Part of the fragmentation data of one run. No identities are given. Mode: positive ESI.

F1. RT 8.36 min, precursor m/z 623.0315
++++ (50-100%) at m/z 477.990	540.004	623.033.
+++ (20-50%) at m/z 118.089	134.103	157.120	166.006	185.010	194.001	244.926	250.970	253.271	264.268	265.276	269.934	270.986	289.942	310.008	312.944	328.014	352.950	378.340	396.957	411.976	415.964	416.974	452.258	457.990	475.995	478.987	494.207	538.016	541.010	558.020	570.301	621.408.

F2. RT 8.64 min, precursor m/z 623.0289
++++ (50-100%) at m/z 264.266	455.995	475.990	540.005.
+++ (20-50%) at m/z 128.956	142.941	144.990	189.772	239.133	274.936	282.282	291.939	315.100	331.957	423.469	449.291	477.986	482.985	551.428	558.012	566.320	597.846	621.176.
++ (5-20%) at m/z 206.973	221.110	246.980	264.312	265.273	292.918	352.941	393.955	400.959	560.027	602.009	604.601	620.537.

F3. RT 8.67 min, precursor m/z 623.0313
++++ (50-100%) at m/z 264.268	540.004	623.033.
+++ (20-50%) at m/z 229.925	252.265	265.274	267.947	289.951	333.945	353.965	413.979	455.990	477.985	540.077	558.012	621.409.
++ (5-20%) at m/z 162.931	173.016	227.025	248.928	248.977	269.936	270.920	274.930	282.271	290.928	294.935	365.004	435.975	457.982	490.651	541.013	543.475	560.074	619.369	620.066.

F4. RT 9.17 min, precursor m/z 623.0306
++++ (50-100%) at m/z 264.270	540.008	623.033.
+++ (20-50%) at m/z 282.279	329.152	354.938	455.982.
++ (5-20%) at m/z 81.071	102.089	186.962	202.015	222.822	228.973	238.249	240.876	252.273	263.057	273.846	279.271	282.326	288.927	331.942	333.012	350.972	352.956	393.967	394.035	411.980	424.155	432.115	448.251	475.996	477.457	604.612	619.445	620.368.

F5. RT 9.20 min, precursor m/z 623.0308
++++ (50-100%) at m/z 264.266	477.985	540.006	623.030.
+++ (20-50%) at m/z 99.049	229.913	244.845	265.271	266.281	269.930	293.074	329.964	332.011	393.975	414.975	455.986	475.988	479.091	526.979	541.000	558.011	603.517	619.928	620.370	620.913.
++ (5-20%) at m/z 270.946	298.012	309.948	331.953	351.963	372.950	374.960	415.974	436.976	538.237	564.307.

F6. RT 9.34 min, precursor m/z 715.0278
++++ (50-100%) at m/z 577.519.
+++ (20-50%) at m/z 575.505	578.519.
++ (5-20%) at m/z 117.093	165.161	184.074	576.511	577.589.
+ (0-5%) at m/z 120.972	175.136	241.991	280.278	308.308	339.297	349.275	371.244	372.240	429.289	462.289	713.481.

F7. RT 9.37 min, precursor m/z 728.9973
++++ (50-100%) at m/z 184.075.
+++ (20-50%) at m/z 115.092	164.008	186.121	233.174	589.520	590.528	591.534	728.997.
++ (5-20%) at m/z 117.090	131.072	139.100	157.120	175.131	176.136	206.112	241.086	253.286	260.172	277.185	300.805	302.205	302.704	309.238	395.247	484.204	521.285	541.395	568.806	589.003	601.335	606.567	643.423	661.432	667.514	686.445.

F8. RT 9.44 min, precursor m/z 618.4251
++++ (50-100%) at m/z 175.132	264.268	615.568.
+++ (20-50%) at m/z 87.043	101.101	117.093	137.108	157.122	181.174	201.174	215.174	226.113	231.090	236.241	266.252	268.257	275.204	281.171	291.209	293.143	293.905	322.065	339.262	372.252	390.060	424.968	453.358	464.734	477.731	478.113	503.326	540.014	580.443	584.338	604.599	607.666.

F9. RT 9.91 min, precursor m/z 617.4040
++++ (50-100%) at m/z 87.055	115.072	117.095	141.162	157.126	175.138	221.137	244.164	377.337	502.322	615.570.
+++ (20-50%) at m/z 88.050	99.083	169.189	177.111	210.121	228.201	235.169	313.275	325.904	384.902	386.773	415.267	418.249	435.253	449.890	451.358	473.006	490.304	601.394	602.584	614.431	615.314	615.450	615.861	617.397.

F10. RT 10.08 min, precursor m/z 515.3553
++++ (50-100%) at m/z 515.352.
+++ (20-50%) at m/z 513.407.
++ (5-20%) at m/z 93.069	95.083	117.092	123.116	168.917	170.217	190.907	208.884	211.090	231.205	247.236	253.869	275.278	283.284	284.263	284.310	285.739	287.082	300.285	303.300	307.792	329.195	330.759	336.804	343.235	353.800	354.803	379.799	412.225	415.436	493.208	498.458	499.501	512.489.

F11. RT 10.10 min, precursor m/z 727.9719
++++ (50-100%) at m/z 589.517.
+++ (20-50%) at m/z 87.044	164.014	184.073	229.143	233.171	590.524	634.583	685.436	727.967.
++ (5-20%) at m/z 97.106	109.099	145.088	147.089	151.143	171.170	173.118	191.184	200.123	236.298	255.169	258.160	259.170	287.183	429.277	435.286	475.289	532.859	545.460	546.965	558.175	591.530	609.484	612.550	723.996	725.515.

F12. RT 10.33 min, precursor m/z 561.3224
++++ (50-100%) at m/z 282.277	310.311.
+++ (20-50%) at m/z 327.336	559.379	559.520	561.323.
++ (5-20%) at m/z 77.985	147.896	151.028	177.106	204.125	265.989	281.293	283.288	291.297	299.303	302.276	305.867	307.684	309.323	312.252	377.238	426.337	437.246	457.281	474.213	503.285	509.498	512.518	515.086	515.321	518.467	542.377	542.423	557.579	558.457.

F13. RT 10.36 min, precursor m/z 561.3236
++++ (50-100%) at m/z 282.278	310.307.
+++ (20-50%) at m/z 299.303	327.339	559.379	559.517	561.326.
++ (5-20%) at m/z 107.969	109.101	161.127	188.866	194.783	203.212	220.174	225.065	230.918	267.271	271.097	281.296	283.277	285.169	305.134	309.325	329.816	347.343	393.850	393.940	399.180	447.204	457.281	515.306	517.309	527.773	543.391	557.518	558.490.

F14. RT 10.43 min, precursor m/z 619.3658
++++ (50-100%) at m/z 264.268	540.005.
+++ (20-50%) at m/z 265.265	280.270	282.275	391.962	455.989	476.000	485.245	616.582	617.514	619.360.
++ (5-20%) at m/z 83.048	109.101	111.005	141.058	151.153	159.797	190.901	228.979	236.237	245.931	247.927	268.305	286.964	292.924	297.933	298.283	351.955	375.202	381.311	393.959	398.955	547.760	558.014	617.415.

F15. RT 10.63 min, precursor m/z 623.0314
++++ (50-100%) at m/z 264.268	623.032.
+++ (20-50%) at m/z 252.270	265.271	282.283	477.989	540.009	558.018	613.353	620.368.
++ (5-20%) at m/z 174.059	179.104	188.957	226.954	233.192	248.918	262.310	265.212	265.328	279.155	292.296	297.296	309.151	314.885	331.951	369.228	373.969	391.958	419.226	478.983	479.013	510.437	563.198	576.355	586.580	619.445.

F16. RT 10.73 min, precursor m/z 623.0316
++++ (50-100%) at m/z 264.268	604.607	623.033.
+++ (20-50%) at m/z 282.278	619.365	620.451.
++ (5-20%) at m/z 81.071	157.125	226.954	241.228	252.266	262.258	263.973	265.270	280.265	283.281	339.292	340.002	344.360	363.308	381.323	424.984	428.952	436.079	463.479	496.397	529.419	558.020	574.529	605.631	620.365	620.591	620.631	620.700	621.201	621.409.

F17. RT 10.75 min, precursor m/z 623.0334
++++ (50-100%) at m/z 264.267	623.032.
+++ (20-50%) at m/z 185.819	200.858	252.270	265.274	282.281	335.061	393.978	475.993	477.994	540.015	619.376.
++ (5-20%) at m/z 186.883	188.118	204.972	229.931	264.985	268.263	269.300	283.295	311.304	316.937	331.943	347.413	351.957	439.269	457.311	541.011	574.372	579.457	604.616	613.244	615.619	619.478	621.414.

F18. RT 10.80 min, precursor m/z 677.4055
++++ (50-100%) at m/z 677.410.
+++ (20-50%) at m/z 80.949	576.517.
++ (5-20%) at m/z 82.947	137.131	169.160	201.168	227.109	280.285	292.298	304.079	310.312	341.110	402.880	407.216	415.469	439.189	476.484	495.272	518.960	536.417	537.495	551.330	563.520	578.533	587.446	609.519	617.535	618.513	631.395	634.399	645.341	660.657	675.370	675.470	675.685.

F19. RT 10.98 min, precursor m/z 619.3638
++++ (50-100%) at m/z 264.267	619.365.
+++ (20-50%) at m/z 167.201	252.268	435.971	540.007	616.577.
++ (5-20%) at m/z 109.099	171.107	177.188	180.124	190.103	209.079	228.970	247.202	282.280	282.322	285.954	286.136	301.291	353.957	355.095	363.270	363.296	374.210	380.333	381.326	383.009	436.651	455.989	465.402	541.001	560.558	573.356	576.980	617.518.

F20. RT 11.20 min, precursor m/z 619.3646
++++ (50-100%) at m/z 619.364.
+++ (20-50%) at m/z 539.999.
++ (5-20%) at m/z 93.067	116.051	169.046	250.252	252.272	262.244	262.280	263.259	264.270	282.282	291.932	300.002	301.961	306.273	351.959	380.327	392.982	393.971	414.963	455.986	476.000	499.026	541.001	558.019	560.501	573.378	591.717	608.071	614.194	615.575	616.571	617.404	617.469	617.532.

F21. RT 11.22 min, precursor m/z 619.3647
++++ (50-100%) at m/z 619.361.
+++ (20-50%) at m/z 142.041	147.120	191.036	219.101	221.148	226.989	227.202	245.149	252.265	258.261	261.000	262.244	264.264	265.272	266.287	283.080	286.008	289.934	292.924	313.200	335.347	337.294	361.324	363.307	377.311	393.970	478.033	490.289	566.243	575.929	583.385	616.086	616.496	616.644	617.622.

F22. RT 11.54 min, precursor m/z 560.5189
++++ (50-100%) at m/z 120.075	183.062	193.207	216.920	249.218	282.282	306.945	309.328	315.155	330.831	411.277	475.299	494.316	515.321	560.520.
+++ (20-50%) at m/z 129.030	137.954	148.033	218.922	222.875	263.243	283.154	295.146	325.333	385.178	417.102	446.215	457.293	502.272	514.337	516.322	524.325	556.949	557.376	557.440	558.533.

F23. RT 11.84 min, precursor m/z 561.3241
++++ (50-100%) at m/z 559.382	559.510	561.320.
++ (5-20%) at m/z 160.035	162.991	164.918	165.007	177.105	180.147	194.959	206.891	216.917	217.928	258.107	264.269	281.316	282.278	299.313	310.083	310.302	311.127	311.316	317.325	319.226	330.844	335.995	337.052	342.056	396.250	402.251	464.358	497.005	503.327	515.328	516.334	558.558.

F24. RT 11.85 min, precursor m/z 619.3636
++++ (50-100%) at m/z 619.365.
+++ (20-50%) at m/z 264.265	539.999	558.010.
++ (5-20%) at m/z 148.934	157.119	157.139	175.137	184.887	216.923	233.172	252.264	262.253	264.302	280.260	282.275	282.314	306.223	310.303	385.173	389.096	395.004	411.187	415.980	431.175	476.117	511.620	513.294	573.816	581.455	595.871	616.580	616.625	617.398	617.447	617.587.

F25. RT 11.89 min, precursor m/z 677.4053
++++ (50-100%) at m/z 677.408.
++ (5-20%) at m/z 155.091	216.926	234.073	243.285	254.823	264.264	290.961	298.286	299.259	310.319	334.151	344.809	370.263	371.174	383.192	389.835	453.120	489.005	499.367	518.828	526.932	547.950	563.414	608.659	611.551	632.992	633.367	634.974	637.110	674.434	675.410	675.447	675.498	675.553	675.641.

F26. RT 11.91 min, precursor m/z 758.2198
++++ (50-100%) at m/z 184.072.
+++ (20-50%) at m/z 299.062	300.060	355.066	359.023	415.036	429.085.
++ (5-20%) at m/z 87.046	115.970	147.065	148.067	149.043	165.005	167.056	208.034	221.084	221.110	225.040	239.091	281.051	285.030	295.112	300.082	313.281	341.020	356.066	360.038	361.022	416.034	457.705	475.997	504.093	505.098	630.528	698.484	756.475.

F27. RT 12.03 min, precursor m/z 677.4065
++++ (50-100%) at m/z 677.411.
++ (5-20%) at m/z 49.994	98.992	109.103	158.967	165.924	216.925	237.002	264.271	290.976	292.296	293.296	303.231	311.286	322.215	328.324	374.338	395.909	396.253	445.974	492.323	537.344	542.008	577.520	585.387	610.320	621.043	631.435	634.992	663.435	671.081	673.488	674.644	675.398	675.444	675.541.

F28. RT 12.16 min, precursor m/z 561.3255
++++ (50-100%) at m/z 561.323.
+++ (20-50%) at m/z 515.322	559.376	559.521.
++ (5-20%) at m/z 107.968	145.915	151.072	158.964	173.037	190.904	203.146	234.931	264.263	270.952	272.246	283.014	299.307	307.105	309.073	315.194	316.042	321.248	343.003	367.217	383.121	398.998	417.200	424.954	433.285	501.342	503.342	512.441	516.322	559.321	559.458	559.582.

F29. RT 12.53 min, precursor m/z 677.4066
++++ (50-100%) at m/z 677.407.
+++ (20-50%) at m/z 226.952.
++ (5-20%) at m/z 101.061	160.031	219.090	231.123	252.266	254.278	255.230	257.097	278.289	292.304	293.306	323.022	343.228	359.190	360.269	410.211	471.059	508.266	520.502	563.458	585.242	586.002	589.192	606.520	620.537	621.543	627.071	633.424	673.652	674.666	675.139	675.469	675.552	675.666.

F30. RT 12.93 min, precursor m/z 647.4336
++++ (50-100%) at m/z 264.269.
+++ (20-50%) at m/z 265.273	282.278.
++ (5-20%) at m/z 81.073	95.083	96.079	101.071	121.099	135.000	158.964	226.953	235.139	244.158	245.225	252.265	253.271	264.299	281.265	284.307	292.299	292.360	293.054	301.161	319.942	341.184	348.155	383.025	441.188	583.195	630.626	632.636	632.723	633.639	645.437	645.497	647.433.

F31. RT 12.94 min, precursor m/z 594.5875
++++ (50-100%) at m/z 310.313.
+++ (20-50%) at m/z 264.269	327.334.
++ (5-20%) at m/z 77.899	83.088	94.067	156.986	188.105	232.898	242.282	252.279	255.071	265.166	265.269	266.992	281.271	281.842	282.283	308.292	309.324	309.357	311.307	311.337	323.143	329.347	337.365	343.129	343.221	391.325	417.250	496.982	506.949	549.339	591.351	591.582	592.604.

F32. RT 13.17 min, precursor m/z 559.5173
++++ (50-100%) at m/z 559.516.
+++ (20-50%) at m/z 347.991	530.393.
++ (5-20%) at m/z 132.989	135.004	147.002	156.950	184.887	190.975	208.947	216.926	226.943	232.979	242.285	243.285	252.989	253.147	278.285	286.045	290.273	320.941	324.985	357.150	369.216	371.143	393.206	416.454	478.164	493.327	496.259	515.321	516.318	556.551	557.474	557.516	557.588.

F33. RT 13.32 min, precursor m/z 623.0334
++++ (50-100%) at m/z 475.990	477.988	540.008	559.032	623.033.
+++ (20-50%) at m/z 168.007	228.114	228.898	245.938	252.942	253.939	304.933	311.939	329.012	331.968	333.959	346.880	359.070	362.362	408.204	413.969	433.981	456.084	458.974	461.995	477.526	478.984	496.053	503.049	507.598	549.754	556.312	578.247	597.185	597.802	621.370.

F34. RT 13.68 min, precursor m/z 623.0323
++++ (50-100%) at m/z 540.005	623.030.
+++ (20-50%) at m/z 351.962	393.977	415.976	455.980	477.989	541.020	558.025.
++ (5-20%) at m/z 183.068	241.954	245.940	264.942	269.993	290.005	306.921	312.806	354.933	368.773	394.022	395.967	397.352	413.977	432.800	443.821	448.856	453.823	454.835	469.816	470.915	475.987	476.995	491.347	496.009	544.921	602.023.

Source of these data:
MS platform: maXis
Run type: blank
Study: CF Strains ASM Media
MassIVE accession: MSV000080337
